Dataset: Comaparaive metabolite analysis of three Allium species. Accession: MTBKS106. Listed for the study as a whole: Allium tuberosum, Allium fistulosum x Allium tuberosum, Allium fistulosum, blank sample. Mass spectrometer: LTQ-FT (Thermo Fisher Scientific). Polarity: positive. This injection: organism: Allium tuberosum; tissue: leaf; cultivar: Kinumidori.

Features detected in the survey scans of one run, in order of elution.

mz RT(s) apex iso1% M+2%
798.167 3135 3.6e4 - -
948.205 3135 2.1e4 - -
999.297 3135 2.0e4 - -
1161.354 3135 1.8e4 - -
888.398 3135 1.5e4 61 -
235.179 3137 9.7e4 - -
790.252 3137 5.8e4 55 -
617.423 3137 5.1e4 40 -
575.108 3137 4.2e4 - -
419.296 3137 3.4e4 - -
1124.726 3137 2.8e4 - -
719.230 3137 1.5e4 - -
776.237 3139 1.1e5 - -
813.377 3139 6.5e4 43 -
723.147 3139 5.0e4 - -
872.188 3139 4.9e4 72 44
717.233 3139 4.2e4 - -
1093.246 3139 4.1e4 93 73
649.127 3139 3.8e4 - -
799.164 3139 3.3e4 - -
1020.227 3139 2.9e4 - -
797.403 3139 2.2e4 - -
541.284 3139 1.8e4 - -
797.167 3140 6.5e4 - -
924.277 3140 3.8e4 - -
1087.333 3140 2.3e4 - -
1013.313 3140 2.0e4 - -
1022.225 3140 1.9e4 54 -
1073.317 3140 1.7e4 - -
469.355 3142 6.7e4 - -
945.207 3142 5.6e4 81 -
309.999 3142 4.3e4 - -
829.513 3142 2.5e4 - -
1170.266 3142 2.5e4 - -
887.397 3142 2.4e4 - -
792.447 3142 2.3e4 - -
739.357 3142 1.9e4 - -
610.214 3142 1.6e4 - -
1167.267 3144 3.6e4 97 -
1019.226 3144 3.3e4 - -
939.294 3144 3.1e4 - -
998.297 3144 2.6e4 - -
779.233 3144 1.7e4 - -
702.232 3144 1.7e4 - -
610.307 3146 1.8e4 - -
824.558 3146 1.8e4 - -
382.030 3147 2.8e4 - -
725.143 3147 1.6e4 - -
308.001 3149 4.5e4 - -
1086.332 3149 2.0e4 - -
378.042 3151 4.7e4 - -
938.293 3151 3.6e4 - -
1012.314 3151 2.8e4 - -
371.102 3151 2.4e4 - -
1014.312 3151 1.7e4 - -
280.249 3151 1.7e4 - -
961.592 3152 4.0e4 61 -
1147.338 3152 2.2e4 71 50
743.197 3152 1.8e4 - -
1088.331 3152 1.7e4 - -
608.271 3152 1.6e4 - -
609.240 3152 1.5e4 - -
1280.227 3154 3.2e4 - -
818.418 3154 1.6e4 - -
816.990 3156 2.8e4 - -
970.653 3158 3.0e4 66 -
380.038 3158 1.9e4 - -
615.490 3158 1.7e4 - -
391.286 3159 3.2e4 - -
625.461 3159 1.7e4 - -
235.182 3161 9.7e4 - -
777.556 3161 5.9e4 49 -
619.439 3161 4.1e4 - -
378.027 3161 3.7e4 - -
308.001 3161 3.6e4 - -
939.612 3161 3.3e4 - -
999.565 3161 3.2e4 60 -
958.586 3161 3.1e4 128 -
977.568 3161 2.8e4 59 -
818.988 3161 2.0e4 - -
1023.566 3161 1.8e4 - -
489.281 3162 4.5e4 55 -
601.428 3162 3.7e4 48 -
814.993 3162 2.7e4 29 -
1279.725 3162 2.6e4 116 -
806.463 3162 1.6e4 - -
617.410 3162 1.6e4 - -
1009.666 3164 1.9e4 69 -
628.210 3164 1.8e4 - -
1215.529 3165 3.0e4 87 46
615.408 3165 1.6e4 - -
956.610 3165 1.5e4 66 -
629.277 3169 6.0e4 42 -
376.044 3169 4.9e4 - -
645.251 3171 5.2e4 - -
997.578 3171 3.2e4 80 -
609.333 3173 1.5e4 - -
655.280 3174 3.6e4 - -
665.349 3174 2.5e4 - -
606.287 3174 1.5e4 - -
